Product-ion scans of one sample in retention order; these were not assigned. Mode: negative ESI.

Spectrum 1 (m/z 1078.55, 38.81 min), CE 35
1032.22:100

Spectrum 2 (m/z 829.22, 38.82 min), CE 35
707.05:100
708.13:34

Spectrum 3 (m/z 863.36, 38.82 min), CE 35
816.95:100
798.58:5

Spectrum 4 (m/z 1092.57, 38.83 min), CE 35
1046.24:100
1045.32:9
1044.20:8

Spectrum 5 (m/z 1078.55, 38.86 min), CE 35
1032.26:100

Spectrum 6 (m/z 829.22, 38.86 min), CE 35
707.06:100
708.14:37
727.93:4

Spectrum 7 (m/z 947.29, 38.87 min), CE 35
903.11:100
741.11:82
904.20:42
742.16:27
723.09:24
724.01:7
929.06:7

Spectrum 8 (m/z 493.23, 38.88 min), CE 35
447.08:100
448.05:18

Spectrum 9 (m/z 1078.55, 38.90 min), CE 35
1032.23:100

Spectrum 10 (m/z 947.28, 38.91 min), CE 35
903.12:100
741.05:82
904.13:44
742.20:28
723.06:20
724.14:8
929.13:5

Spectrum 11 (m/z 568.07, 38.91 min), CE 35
347.77:100
207.02:27
303.98:20
521.82:5

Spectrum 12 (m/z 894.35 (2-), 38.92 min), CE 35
741.09:100
1047.29:38
742.04:23
1048.34:18
723.05:8
828.12:7
828.84:7
1065.35:6
743.07:6
915.31:5
1066.32:5
753.40:5
916.36:5
1049.26:4

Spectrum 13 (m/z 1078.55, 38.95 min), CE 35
1032.20:100

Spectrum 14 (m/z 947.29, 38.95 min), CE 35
903.11:100
741.05:83
904.13:48
742.19:28
723.13:23
724.13:7
929.10:5

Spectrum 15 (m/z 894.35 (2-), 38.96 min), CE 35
741.05:100
1047.22:51
742.11:35
1048.30:26
723.18:11
1065.32:10
885.18:9
1066.32:8
753.19:7
743.15:7
828.50:6
666.29:6
687.23:5
846.84:4

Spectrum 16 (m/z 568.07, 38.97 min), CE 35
347.82:100
207.00:24
304.09:16
500.65:7
521.72:6
523.19:5

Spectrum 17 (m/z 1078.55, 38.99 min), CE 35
1032.25:100

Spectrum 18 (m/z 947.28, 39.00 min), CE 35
903.08:100
741.09:75
904.24:38
742.17:24
723.06:19
929.12:6
724.21:5

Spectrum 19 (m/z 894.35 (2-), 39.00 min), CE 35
741.11:100
1047.26:49
742.17:29
1048.33:12
723.10:9
1065.45:9
828.38:8
743.20:6
915.38:5
723.92:4

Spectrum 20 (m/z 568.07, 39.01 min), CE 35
347.81:100
207.10:15
304.10:13
348.76:6
500.82:6
525.07:5
521.71:5

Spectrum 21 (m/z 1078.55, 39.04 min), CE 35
1032.19:100

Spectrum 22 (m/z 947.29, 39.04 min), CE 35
903.09:100
741.14:81
904.24:47
742.19:27
723.07:22
929.18:5

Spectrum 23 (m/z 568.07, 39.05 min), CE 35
347.93:100
207.04:20
304.13:13
218.90:5
524.33:4

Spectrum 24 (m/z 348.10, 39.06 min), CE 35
206.95:100
304.04:100
290.89:25
305.08:19
207.99:14

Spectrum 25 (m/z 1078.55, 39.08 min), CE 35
1032.21:100

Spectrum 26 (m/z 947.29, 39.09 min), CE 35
903.09:100
741.04:73
904.18:38
742.20:29
723.07:29
724.11:10
929.18:7
901.43:7
737.68:7

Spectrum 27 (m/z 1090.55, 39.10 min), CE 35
1044.38:100
1043.69:7

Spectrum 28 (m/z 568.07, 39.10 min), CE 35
347.85:100
207.00:23
304.09:20
521.88:12
348.91:8
522.85:8
500.16:7
520.92:6
500.92:6
549.78:4

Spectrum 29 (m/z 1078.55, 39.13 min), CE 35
1032.34:100
1031.74:9

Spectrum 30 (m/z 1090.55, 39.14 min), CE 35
1044.39:100
1043.74:4

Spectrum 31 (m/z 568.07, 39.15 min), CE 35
347.81:100
207.00:15
304.15:13
500.71:11
520.81:6
432.67:6
521.97:6
348.97:5

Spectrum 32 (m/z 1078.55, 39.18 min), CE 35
1032.25:100

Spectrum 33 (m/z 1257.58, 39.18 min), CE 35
1032.24:100
1033.30:59
1034.31:38
1209.34:31
1211.21:31
1095.38:22
1210.37:20
1093.55:14
1035.33:11
1235.73:9
1096.31:8
870.73:6
1036.48:5
871.47:5

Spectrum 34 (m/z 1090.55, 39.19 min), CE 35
1044.22:100

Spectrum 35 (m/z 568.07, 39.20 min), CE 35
347.96:100
207.03:25
304.19:16
521.74:7
218.85:6
500.89:6
522.99:5

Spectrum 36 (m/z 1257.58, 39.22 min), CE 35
1032.26:100
1033.27:50
1211.43:40
1034.25:37
1209.19:18
1095.51:15
1236.56:14
1210.37:12
872.31:11
1096.38:10
1094.37:9
931.38:8
1093.49:7
1237.50:7

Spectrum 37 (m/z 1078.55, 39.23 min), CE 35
1032.23:100

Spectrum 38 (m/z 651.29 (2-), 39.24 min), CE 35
628.15:100
599.32:52
1211.28:33
600.43:19
1212.30:12
593.91:8
601.40:6

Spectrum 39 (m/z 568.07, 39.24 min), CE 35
347.86:100
206.98:25
304.05:19
500.79:6
510.90:5

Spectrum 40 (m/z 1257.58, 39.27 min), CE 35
1032.19:100
1033.30:68
1034.34:44
1211.22:42
1209.11:17
1035.48:15
900.34:12
1095.45:11
933.44:10
1235.44:10
872.42:9
870.35:8
1096.52:7
1207.85:7

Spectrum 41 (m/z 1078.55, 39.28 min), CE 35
1032.23:100

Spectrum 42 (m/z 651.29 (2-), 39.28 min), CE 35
628.12:100
599.29:64
1211.32:37
600.29:30
1212.44:18
593.97:5

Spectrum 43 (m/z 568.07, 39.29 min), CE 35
347.95:100
207.12:22
521.72:12
304.17:12
347.35:10
522.78:4

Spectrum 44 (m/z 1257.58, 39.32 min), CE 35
1032.26:100
1033.23:41
1034.24:25
1211.22:22
1035.45:11
900.42:8
870.28:8
1209.69:6
1210.55:6
1237.44:4
1236.28:4
931.32:4

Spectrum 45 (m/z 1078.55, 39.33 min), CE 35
1032.26:100
917.27:6

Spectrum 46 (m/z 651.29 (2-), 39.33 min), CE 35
599.33:100
628.17:62
600.40:35
1211.40:22
1212.37:10
601.28:9
606.04:6
594.01:4
561.87:4

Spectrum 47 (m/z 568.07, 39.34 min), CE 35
347.84:100
207.04:18
304.15:12
524.95:5
498.76:4
500.81:4

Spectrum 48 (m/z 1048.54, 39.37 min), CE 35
1002.21:100

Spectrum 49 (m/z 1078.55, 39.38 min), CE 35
1032.22:100
917.38:7

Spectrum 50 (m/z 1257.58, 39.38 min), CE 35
1032.33:100
1033.25:56
1034.27:52
1210.42:13
1093.38:9
1211.36:9
870.45:6
1031.42:6
1237.92:6
1148.21:6
1235.46:5
1162.92:5
901.47:4

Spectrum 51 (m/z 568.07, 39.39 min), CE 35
347.83:100
304.05:18
206.94:16
521.72:10
484.38:7
500.75:6
348.76:5
218.97:4

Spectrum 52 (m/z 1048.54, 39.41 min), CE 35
1002.26:100

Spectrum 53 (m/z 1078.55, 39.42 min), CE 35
1032.29:100
917.30:8

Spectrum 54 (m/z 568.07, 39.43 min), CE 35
347.84:100
206.99:19
304.13:15
521.73:9
348.91:5
521.03:4

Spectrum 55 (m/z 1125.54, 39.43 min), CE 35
1077.31:100
1078.40:31
1079.44:13
1033.31:11
1076.54:11
1089.23:9
1085.67:7
1086.63:6
1003.22:6
872.26:6
946.95:5
1106.14:5
1107.15:4
1041.26:4

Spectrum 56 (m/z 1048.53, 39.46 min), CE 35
1002.29:100

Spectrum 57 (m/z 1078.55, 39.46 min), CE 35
1032.26:100
917.24:6

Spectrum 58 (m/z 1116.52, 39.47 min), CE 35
1070.15:100
1079.40:5

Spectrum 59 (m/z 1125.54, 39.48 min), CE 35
1077.28:100
1078.29:37
1079.26:12
1034.02:9
1050.44:7
1061.55:7
1104.75:5
1086.07:5
1106.24:5
915.87:4
1065.46:4
913.71:4
1089.32:4

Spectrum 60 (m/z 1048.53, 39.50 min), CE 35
1002.27:100

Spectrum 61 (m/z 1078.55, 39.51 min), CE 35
1032.24:100
917.28:5

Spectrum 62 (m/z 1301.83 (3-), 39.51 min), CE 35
1280.35:100
1269.48:55
1279.42:50
1268.56:43
1275.66:41
1265.22:39
1266.17:34
1273.53:32
1286.69:23
1278.57:23
1274.67:23
1262.76:21
1281.35:19
1284.00:17

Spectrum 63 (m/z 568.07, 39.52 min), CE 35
347.88:100
304.16:21
207.01:18
521.85:8
521.19:8
524.56:4
544.75:4

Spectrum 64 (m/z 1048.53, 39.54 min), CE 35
1002.29:100

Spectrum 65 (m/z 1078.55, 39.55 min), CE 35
1032.26:100

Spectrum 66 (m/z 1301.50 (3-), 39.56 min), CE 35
1279.81:100
1280.66:80
1265.76:59
1268.77:56
1269.60:47
1278.81:36
1275.42:33
1264.62:31
1274.41:22
1272.51:21
1287.22:20
1262.48:18
1273.39:15
1276.20:14

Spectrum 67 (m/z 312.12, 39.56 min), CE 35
178.01:100
296.97:74
134.96:58
242.82:21
177.00:18
175.95:17
147.93:15
298.09:15
270.01:13
179.01:10
174.72:7
253.10:6
190.09:6
135.98:6

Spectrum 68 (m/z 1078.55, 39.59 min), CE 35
1032.38:100
1031.72:15

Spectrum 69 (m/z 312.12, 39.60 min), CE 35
177.96:100
296.98:74
135.03:49
242.80:19
176.99:15
270.10:15
298.05:13
147.94:13
175.95:12
179.03:9
136.03:6
253.12:6
269.48:5
190.08:5

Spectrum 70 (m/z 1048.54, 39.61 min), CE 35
1002.24:100
668.08:14
710.09:9
727.77:5

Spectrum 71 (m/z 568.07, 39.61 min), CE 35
347.80:100
206.95:16
304.03:15
521.35:9

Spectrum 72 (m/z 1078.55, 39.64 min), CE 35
1032.32:100

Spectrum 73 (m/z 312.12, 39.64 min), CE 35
177.94:100
297.03:84
134.89:56
242.82:24
177.01:18
270.24:16
175.97:14
298.02:14
147.86:11
178.99:8
253.07:7
135.94:6
149.01:5
191.08:5

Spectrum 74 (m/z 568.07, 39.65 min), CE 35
347.89:100
207.03:21
303.94:12
520.60:7
521.72:5
508.72:4
218.81:4

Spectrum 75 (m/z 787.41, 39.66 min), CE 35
625.26:100
589.21:34
626.33:28
769.41:25
741.54:18
742.49:17
718.86:14
751.79:9
770.32:9
590.29:9
607.07:8
740.33:8
649.25:8
719.56:7

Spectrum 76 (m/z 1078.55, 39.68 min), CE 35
1032.22:100

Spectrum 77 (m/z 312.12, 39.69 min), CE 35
177.93:100
297.02:84
135.07:54
242.81:29
177.04:23
175.97:18
148.05:16
298.06:13
270.21:11
174.96:9
136.07:7
178.96:7
253.15:7
296.18:6

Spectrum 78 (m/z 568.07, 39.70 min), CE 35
347.86:100
207.07:25
304.12:15
498.87:6
218.98:6
500.88:6
519.97:6
500.09:6
432.61:5

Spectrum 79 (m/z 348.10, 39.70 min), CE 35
304.05:100
206.99:100
290.87:29
305.00:19
208.06:12
293.02:4

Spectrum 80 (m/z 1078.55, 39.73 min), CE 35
1032.24:100

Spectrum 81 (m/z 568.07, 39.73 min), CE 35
347.86:100
207.06:21
304.01:20
520.98:8
500.43:7
498.66:5
509.07:5
522.08:5

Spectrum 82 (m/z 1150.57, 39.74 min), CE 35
1104.37:100
1102.11:15
1103.29:8

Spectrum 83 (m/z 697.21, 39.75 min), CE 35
599.27:100
348.08:94
653.09:86
593.12:85
618.96:35
640.65:34
638.76:34
650.96:32
627.76:31
304.05:27
600.76:25
594.04:23
347.41:23
652.04:22

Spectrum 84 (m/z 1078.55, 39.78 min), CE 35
1032.40:100
1031.79:16

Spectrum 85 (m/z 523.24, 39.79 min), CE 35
477.07:100
464.89:14
466.89:10
455.84:5

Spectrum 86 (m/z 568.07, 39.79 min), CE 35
347.83:100
206.99:16
304.12:13
523.06:5
508.74:5
499.07:4

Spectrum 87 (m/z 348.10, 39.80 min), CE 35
206.96:100
304.03:98
290.89:27
304.98:21
207.96:15
292.95:4

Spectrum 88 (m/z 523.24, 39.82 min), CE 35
477.12:100
464.81:8
466.82:8

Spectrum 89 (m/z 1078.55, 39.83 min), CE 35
1032.22:100

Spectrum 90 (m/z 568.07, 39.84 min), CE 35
347.93:100
206.88:14
303.96:9
521.13:8
498.92:7
477.15:7
500.76:6
523.65:6
520.06:5
484.68:5
533.21:4

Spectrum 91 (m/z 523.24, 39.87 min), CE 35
477.12:100
466.75:9
464.74:7
